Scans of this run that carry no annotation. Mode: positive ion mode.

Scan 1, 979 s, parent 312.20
VS [70-100%]	294.056
S [30-70%]	267.014
M [10-30%]	276.103,284.304,294.847,312.200
W [0-10%]	128.985,155.976,164.871,171.126,178.117,186.122,197.890,199.257,201.151,202.173,206.044,210.270,224.174,226.090,228.096,238.182,239.123,240.116,250.289,252.206,258.910,266.137,268.116,269.207,270.046,273.983,276.814,280.236,282.002,295.366

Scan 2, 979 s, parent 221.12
VS [70-100%]	137.008
S [30-70%]	203.045
M [10-30%]	161.133,164.931,175.062,179.014,193.113
W [0-10%]	95.010,98.860,119.032,120.073,123.049,125.093,130.964,133.119,145.091,147.105,149.144,150.025,151.124,159.181,160.054,162.206,163.144,171.070,177.085,178.134,185.120,189.115,191.117,192.113,202.042,204.193,206.088,217.925

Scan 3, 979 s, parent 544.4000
VS [70-100%]	526.231,527.129
M [10-30%]	498.188,499.006,508.254
W [0-10%]	219.043,285.266,288.919,291.026,345.031,378.144,380.306,382.315,398.344,400.403,417.133,418.075,427.137,429.294,451.712,454.071,463.706,481.098,483.312,486.286,489.224,491.433,499.741,501.136,503.396,507.141,509.052,512.142,513.978,516.119,525.511

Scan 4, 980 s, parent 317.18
VS [70-100%]	299.086
M [10-30%]	257.123,271.078,281.207
W [0-10%]	147.024,156.106,161.110,163.138,175.134,187.193,189.044,197.074,199.019,213.157,215.045,217.208,219.148,221.047,225.255,226.954,231.279,235.049,239.239,243.181,245.231,247.059,253.161,255.151,259.300,263.117,267.264,273.298,275.175,285.206,287.063,289.189

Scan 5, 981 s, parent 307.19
VS [70-100%]	289.106
M [10-30%]	261.047,263.179,271.243
W [0-10%]	135.081,169.192,175.079,179.176,188.996,195.177,199.194,201.187,204.996,208.917,213.234,217.169,219.149,223.067,231.163,233.062,243.095,246.150,247.067,248.123,249.313,251.256,253.056,257.254,265.093,275.264,277.186,279.056,280.202,288.016,290.115,292.203

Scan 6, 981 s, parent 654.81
VS [70-100%]	636.193,637.218
M [10-30%]	601.418,608.228,610.207,618.274,618.977,644.805
W [0-10%]	196.880,250.997,316.338,335.349,379.233,471.316,478.510,486.093,490.693,492.459,509.277,513.371,517.415,537.284,544.156,560.299,574.162,582.993,589.302,593.279,598.833,617.423,619.517,623.860,626.121,627.410,638.124,645.902

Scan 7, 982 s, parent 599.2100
VS [70-100%]	581.024
S [30-70%]	580.160
M [10-30%]	547.804,552.342,553.220,555.203,563.184,582.289
W [0-10%]	221.913,289.259,291.211,333.043,353.011,379.232,386.006,396.131,407.406,423.070,454.781,457.132,458.253,469.309,479.266,480.288,488.156,503.325,523.315,527.271,544.898,545.686,556.344,557.866,558.496,568.078,570.595,571.407

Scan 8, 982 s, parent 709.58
VS [70-100%]	377.050
S [30-70%]	673.069,691.098,692.246
M [10-30%]	333.068,507.286,581.525,591.206,629.560,663.095,665.308
W [0-10%]	355.996,357.411,362.989,374.914,385.438,394.771,463.148,497.047,543.066,582.262,603.322,611.434,621.484,627.335,631.155,632.135,633.228,637.305,647.230,652.286,656.321,659.226,667.257,673.805,685.672

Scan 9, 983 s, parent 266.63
VS [70-100%]	249.012
S [30-70%]	248.097
M [10-30%]	138.075,170.220,192.950,205.005,207.016,208.195,221.186,235.183,251.919
W [0-10%]	150.193,160.083,162.132,164.159,167.000,176.000,179.195,183.042,188.056,195.167,196.952,209.028,224.049,224.926,230.218,237.960

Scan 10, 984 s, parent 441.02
VS [70-100%]	423.079
S [30-70%]	422.165
M [10-30%]	395.180,405.121,424.097
W [0-10%]	226.248,240.934,251.151,278.025,286.980,291.271,295.137,302.173,315.137,324.227,327.033,335.162,337.192,343.013,351.091,353.366,357.246,363.230,369.391,376.811,380.057,381.330,387.295,394.309,396.204,397.219,398.726,408.006,412.074,413.168,431.403

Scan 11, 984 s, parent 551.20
VS [70-100%]	533.169
S [30-70%]	532.133,532.659
M [10-30%]	478.445,490.310,505.205,515.130,542.466
W [0-10%]	236.077,249.235,283.263,327.293,342.894,345.156,389.340,390.070,424.020,435.080,458.973,468.319,469.344,471.185,479.213,486.345,487.020,488.088,489.199,491.401,498.062,506.163,507.170,514.385,516.425,518.822,534.038,541.902

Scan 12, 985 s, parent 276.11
VS [70-100%]	234.038
S [30-70%]	230.178,258.133
M [10-30%]	190.058,198.009,206.087,216.148,220.224,233.173,248.202,248.979
W [0-10%]	85.985,164.024,172.888,187.917,194.167,197.159,203.999,208.039,213.000,214.917,225.786,232.057,240.277,244.034,245.083,256.083,259.118,260.088

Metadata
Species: Ircinia campana
Acquired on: 7T LTQ FT Ultra, Thermo Fisher Scientific
Study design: Dissolved organic matter in reef seawater was profiled to test how sponge metabolism changes its composition. Seawater entering (inhalant) and exiting (exhalent) two Caribbean sponge species was compared with off reef seawater.
Sample: material: seawater dissolved organic matter extract; treatment: exhalent seawater; method: reverse phase LC, positive ESI, FT-ICR; setting: near-shore hard bottom reef
Study: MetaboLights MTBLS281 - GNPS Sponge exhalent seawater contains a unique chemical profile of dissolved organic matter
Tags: Coral reef sea water
